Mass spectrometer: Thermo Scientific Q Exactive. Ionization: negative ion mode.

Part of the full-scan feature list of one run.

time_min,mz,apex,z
11.54,122.025,7.3e4,-
11.54,709.122,6.5e4,1
11.55,134.865,1.2e5,-
11.55,135.045,1.1e5,-
11.55,182.988,4.9e4,-
11.56,765.041,8.3e4,-
11.56,136.863,4.8e4,-
11.56,306.067,4.7e4,-
11.57,669.059,4.6e5,-
11.57,613.139,6.3e4,-
11.59,96.939,1.7e5,-
11.59,98.974,1.5e5,-
11.59,185.155,5.4e4,-
11.61,135.045,1.0e5,-
11.63,122.025,6.4e4,-
11.64,97.000,1.7e5,-
11.66,126.905,2.1e5,-
11.66,98.974,1.5e5,-
11.66,135.045,1.1e5,-
11.66,105.019,4.7e4,-
11.67,136.863,4.9e4,-
11.68,118.993,2.3e5,-
11.68,140.963,8.1e4,-
11.68,299.202,6.5e4,-
11.69,96.960,2.2e5,-
11.70,135.045,1.2e5,-
11.75,96.960,2.4e5,-
11.78,742.068,1.9e5,1
11.78,98.974,1.4e5,-
11.78,122.025,8.2e4,-
11.80,96.960,2.4e5,-
11.81,423.030,7.3e4,-
11.82,227.202,1.1e5,1
11.83,136.863,5.2e4,-
11.84,126.905,2.7e5,-
11.84,119.077,2.0e5,-
11.88,96.960,2.7e5,-
11.89,122.025,7.2e4,-
11.90,241.217,5.5e4,-
11.91,98.974,1.3e5,-
11.91,135.045,1.1e5,-
11.92,96.960,2.6e5,-
11.94,182.989,5.4e4,-
11.95,118.993,2.5e5,-
11.95,98.974,1.1e5,-
11.98,96.960,2.7e5,-
11.98,122.025,8.1e4,-
11.99,126.905,2.9e5,-
11.99,135.045,1.1e5,-
12.01,205.160,6.1e4,-
12.02,199.170,1.9e5,-
12.04,148.906,8.8e4,-
12.06,96.960,2.6e5,-
12.06,136.863,4.7e4,-
12.12,98.974,1.2e5,-
12.16,126.905,2.9e5,-
12.16,132.868,1.8e5,-
12.17,279.924,5.6e4,-
12.19,269.248,4.6e4,-
12.20,134.866,7.8e4,-
12.22,98.974,1.2e5,-
12.24,136.863,5.2e4,-
12.27,126.905,2.9e5,-
12.27,98.974,1.1e5,-
12.29,96.960,2.9e5,-
12.30,171.139,1.8e5,-
12.30,456.846,4.3e4,-
12.31,126.905,2.7e5,-
12.31,198.918,8.7e4,-
12.34,98.974,1.1e5,-
12.34,148.906,8.3e4,-
12.35,122.025,7.6e4,-
12.36,135.045,1.1e5,-
12.38,119.077,2.5e5,-
12.39,105.955,1.6e5,-
12.39,141.071,7.9e4,-
12.40,98.974,1.2e5,-
12.42,96.939,1.3e5,-
12.42,119.076,8.9e4,-
12.42,140.963,8.4e4,-
12.43,521.983,4.2e4,-
12.44,243.075,9.7e4,-
12.45,97.000,1.3e5,-
12.45,141.071,8.5e4,-
12.45,118.992,7.9e4,-
12.45,146.095,4.4e4,-
12.46,265.057,1.6e5,-
12.46,227.101,7.4e4,-
12.48,146.102,3.6e5,-
12.49,126.905,2.1e5,-
12.49,98.974,1.1e5,-
12.50,96.939,1.2e5,-
12.50,140.963,8.0e4,-
12.50,119.076,6.6e4,-
12.51,122.025,8.5e4,-
12.51,385.016,5.8e4,-
12.52,535.084,1.3e5,2
12.54,119.077,2.6e5,-
12.54,96.960,2.6e5,-
12.54,97.000,1.3e5,-
12.54,135.045,1.1e5,-
12.54,141.071,8.7e4,-
12.55,118.993,1.2e5,-
12.55,106.024,5.6e4,-
12.58,126.905,2.4e5,-
12.59,182.989,4.9e4,-
12.60,336.887,1.6e5,-
12.61,97.001,1.0e5,-
12.61,141.071,7.6e4,-
12.62,135.045,9.9e4,-
12.65,140.963,8.9e4,-
12.65,238.877,4.8e4,-
12.69,135.045,1.0e5,-
12.70,136.863,5.6e4,-
12.72,92.011,7.2e4,-
12.73,122.025,9.5e4,-
12.74,76.012,4.3e4,-
12.75,118.993,3.2e5,1
12.75,148.906,9.8e4,-
12.75,140.963,9.1e4,-
12.76,166.014,1.1e5,-
12.76,135.045,9.9e4,-
12.76,143.991,6.7e4,-
12.78,126.905,2.6e5,-
12.78,105.955,1.6e5,-
12.78,141.070,8.4e4,-
12.78,106.024,5.7e4,-
12.79,181.947,3.2e5,-
12.79,301.906,7.3e4,-
12.80,122.025,7.8e4,-
12.80,140.964,7.2e4,-
12.80,141.071,7.1e4,-
12.81,278.000,5.8e4,-
12.83,135.045,1.0e5,-
12.83,128.939,4.6e4,-
12.84,165.019,1.0e5,-
12.85,235.953,2.8e5,-
12.85,175.061,5.2e4,-
12.87,212.835,4.3e4,-
12.88,236.879,4.4e4,-
12.89,106.025,4.9e4,-
12.90,179.056,4.4e4,-
12.91,147.030,2.4e5,-
12.91,126.905,2.2e5,-
12.91,119.077,2.1e5,-
12.91,129.019,1.1e5,-
12.91,97.001,8.9e4,-
12.92,161.045,9.2e4,-
12.94,138.971,6.8e4,-
12.97,118.993,2.7e5,-
12.97,96.939,1.3e5,-
12.97,258.182,6.8e4,-
12.98,122.025,8.0e4,-
13.01,119.077,2.8e5,-
13.01,186.965,8.3e4,-
13.02,97.000,1.4e5,-
13.04,126.905,2.6e5,-
13.06,98.956,4.5e4,-
13.07,118.993,2.5e5,-
13.07,96.939,1.6e5,-
13.07,117.929,1.5e5,-
13.07,194.937,1.2e5,-
13.07,114.934,8.7e4,-
13.07,140.963,6.0e4,-
13.08,135.045,1.2e5,-
13.08,426.022,8.3e4,-
13.08,184.985,6.3e4,-
13.09,158.939,2.3e5,-
13.09,274.872,1.4e5,-
13.09,197.895,1.2e5,-
13.09,334.880,7.8e4,-
13.10,134.895,2.5e5,-
13.10,192.023,1.8e5,-
13.10,272.883,1.2e5,-
13.10,352.890,5.2e4,-
13.11,195.906,1.4e5,1
13.11,390.900,8.6e4,-
13.12,161.913,1.0e5,-
13.13,119.076,2.6e5,-
13.13,136.892,9.7e4,-
13.13,193.024,4.5e4,-
13.14,105.955,1.2e5,-
13.14,192.911,6.4e4,-
13.14,160.935,4.8e4,-
13.15,278.949,5.4e4,-
13.16,98.974,1.5e5,-
13.16,97.001,1.2e5,-
13.17,126.905,2.7e5,-
13.18,96.939,1.5e5,-
13.18,314.880,5.3e4,-
13.18,532.841,5.1e4,-
13.20,434.864,8.9e4,-
13.20,304.188,5.5e4,-
13.21,119.076,2.8e5,-
13.21,118.993,2.5e5,-
13.21,97.000,1.5e5,-
13.21,236.903,5.6e4,-
13.21,510.859,5.5e4,-
13.24,122.025,7.1e4,-
13.27,254.913,3.4e5,-
13.28,126.905,2.8e5,-
13.31,119.077,2.6e5,-
13.31,118.994,2.0e5,-
13.31,237.942,5.2e4,-
13.32,118.993,2.8e5,-
13.32,198.983,7.1e4,-
13.36,126.905,2.8e5,-
13.36,454.838,5.8e4,-
13.37,118.993,1.9e5,-
13.41,96.939,1.1e5,-
13.42,98.974,1.1e5,-
13.42,140.964,6.1e4,-
13.47,126.905,2.9e5,-
13.57,135.045,1.0e5,-
13.58,126.905,2.8e5,-
13.62,98.974,8.4e4,-
13.67,105.955,1.3e5,-
13.67,141.070,6.3e4,-
13.72,119.077,2.8e5,-
13.73,126.905,2.8e5,-
13.75,135.045,1.1e5,-
13.75,200.943,5.0e4,-
13.76,118.993,2.6e5,-
13.77,140.963,6.5e4,-
13.78,97.001,5.9e4,-
13.83,126.905,2.8e5,-
13.86,141.071,6.4e4,-
13.88,135.045,1.1e5,-
13.90,97.001,5.3e4,-
13.90,141.071,4.5e4,-
13.93,126.905,3.2e5,-
13.93,118.993,2.5e5,-
14.00,126.905,2.8e5,-
14.00,105.955,1.4e5,-
14.00,135.045,1.0e5,-
14.00,185.155,5.2e4,-
14.01,205.160,5.6e4,-
14.02,119.077,1.3e5,-
14.03,118.993,2.5e5,-
14.03,98.974,7.5e4,-
14.06,141.071,6.5e4,-
14.07,126.905,2.8e5,-
14.07,140.964,4.4e4,-
14.11,105.955,1.4e5,-
14.12,126.905,2.8e5,-
14.12,119.077,2.4e5,-
14.12,135.045,1.1e5,-
14.15,118.994,2.6e5,-
14.16,96.939,6.1e4,-
14.17,126.905,2.8e5,-
14.21,97.000,6.7e4,-
14.26,87.045,1.5e5,-
14.34,126.905,2.6e5,-
14.35,119.078,8.1e4,-
14.38,118.994,9.3e4,-
14.39,105.955,1.4e5,-
14.40,213.186,5.3e4,-
14.43,126.905,2.9e5,-
14.46,118.993,2.5e5,-
14.46,140.963,6.5e4,-
14.47,96.939,5.2e4,-
14.49,119.077,2.8e5,-
14.49,141.071,6.4e4,-
14.51,256.950,4.3e4,-
14.56,118.994,2.4e5,-
14.57,148.906,7.9e4,-
14.59,135.045,1.2e5,-
14.61,236.953,1.5e5,-
14.63,118.993,1.6e5,-
14.64,119.077,2.5e5,1
14.64,97.000,5.7e4,-
14.66,105.955,1.3e5,-
14.67,126.905,3.0e5,-
14.67,157.976,1.1e5,-
14.69,119.077,2.6e5,-
14.69,105.955,1.3e5,-
14.69,141.071,6.4e4,-
14.72,119.077,2.5e5,-
14.74,126.905,2.8e5,-
14.77,118.993,2.7e5,1
14.77,140.963,6.6e4,-
14.77,96.939,5.5e4,-
14.79,119.076,2.4e5,-
14.80,200.023,7.9e4,-
14.81,129.092,1.0e5,-
14.83,136.863,4.4e4,-
14.88,136.863,4.2e4,-
14.89,76.970,7.3e4,-
14.90,126.905,2.7e5,-
14.90,101.981,5.7e4,-
14.91,119.077,2.2e5,-
14.91,141.071,5.5e4,-
14.91,97.001,4.6e4,-
14.92,135.045,1.1e5,-
14.94,172.958,2.0e5,-
14.94,101.061,2.0e5,-
14.94,96.939,5.5e4,-
14.95,196.994,5.3e4,-
15.00,118.993,2.6e5,-
15.01,154.947,5.0e4,-
15.03,143.108,2.0e5,-
15.03,237.950,5.3e4,-
15.04,144.975,4.8e4,-
15.04,136.863,4.6e4,-
15.07,181.009,1.1e5,-
15.08,118.993,2.3e5,-
15.08,224.916,4.6e4,-
15.09,105.955,1.2e5,-
15.10,134.865,1.0e5,-
15.10,259.924,5.0e4,-
15.11,126.905,2.6e5,-
15.11,119.077,2.5e5,-
15.11,118.993,1.1e5,-
15.12,136.863,4.8e4,-
15.13,124.984,1.2e5,-
15.15,140.963,6.2e4,-
15.18,118.993,2.0e5,-
15.18,132.868,1.6e5,-
15.18,156.998,1.5e5,-
15.18,135.045,1.1e5,-
15.18,134.866,6.2e4,-
15.19,119.077,2.5e5,-
15.19,313.931,6.8e4,-
15.19,141.071,6.8e4,-
15.19,97.000,5.2e4,-
15.19,100.986,4.7e4,-
15.23,105.955,1.4e5,-
15.26,196.929,4.2e4,-
15.27,158.944,4.9e4,-
15.28,204.970,4.2e4,-
15.29,119.077,2.6e5,-
15.30,162.960,5.1e4,-
15.31,260.892,6.0e4,-
15.31,200.955,5.5e4,-
15.33,132.982,4.2e4,-
15.34,278.000,1.8e5,-
15.35,298.931,1.2e5,-
15.35,140.963,8.8e4,-
15.35,74.988,6.5e4,-
15.35,130.059,4.7e4,-
15.36,166.014,1.3e5,-
15.36,92.025,1.3e5,-
15.36,143.991,1.2e5,-
15.36,149.047,5.0e4,-
15.37,247.990,6.2e4,-
15.37,263.950,4.2e4,-
15.38,156.998,1.2e5,-
15.38,223.020,1.1e5,-
15.38,135.045,1.0e5,-
15.38,282.958,6.2e4,-
15.38,238.877,5.3e4,-
15.39,118.994,3.4e5,-
15.41,119.076,3.8e5,-
15.41,218.006,4.3e4,-
15.42,141.071,8.8e4,-
15.43,103.957,3.7e5,-
15.43,105.955,1.9e5,-
15.44,119.077,4.3e5,-
15.47,201.025,1.6e5,-
15.47,260.976,1.4e5,-
15.47,174.992,1.3e5,-
15.47,314.946,7.5e4,-
15.47,238.910,6.4e4,-
15.47,236.879,5.7e4,-
15.48,140.964,7.2e4,-
15.49,505.988,8.3e4,-
15.51,106.041,4.5e5,-
15.51,95.025,4.2e5,-
15.51,131.071,3.2e5,-
15.51,94.030,3.0e5,-
15.51,92.011,2.9e5,-
15.51,100.004,2.5e5,-
15.51,293.176,2.5e5,1
15.51,117.056,2.4e5,-
15.51,97.041,2.4e5,-
15.51,112.041,2.1e5,-
15.51,144.045,2.0e5,-
15.51,105.019,1.8e5,-
15.51,123.056,1.7e5,-
15.51,111.057,1.6e5,-
15.51,264.109,1.6e5,1
15.51,72.993,1.6e5,-
15.51,90.028,1.6e5,-
15.51,122.025,1.5e5,-
15.51,224.165,1.5e5,-
15.51,191.056,1.4e5,-
15.51,208.082,1.3e5,-
15.51,144.067,1.3e5,-
15.51,181.062,1.2e5,-
15.51,145.087,1.0e5,-
15.51,269.212,1.0e5,-
15.51,253.144,1.0e5,-
15.51,177.040,1.0e5,-
15.51,173.118,9.7e4,-
15.51,108.046,9.6e4,-
15.51,146.046,9.5e4,-
15.51,110.036,9.5e4,-
15.51,157.062,9.4e4,-
15.51,104.035,9.2e4,-
15.51,188.073,9.0e4,-
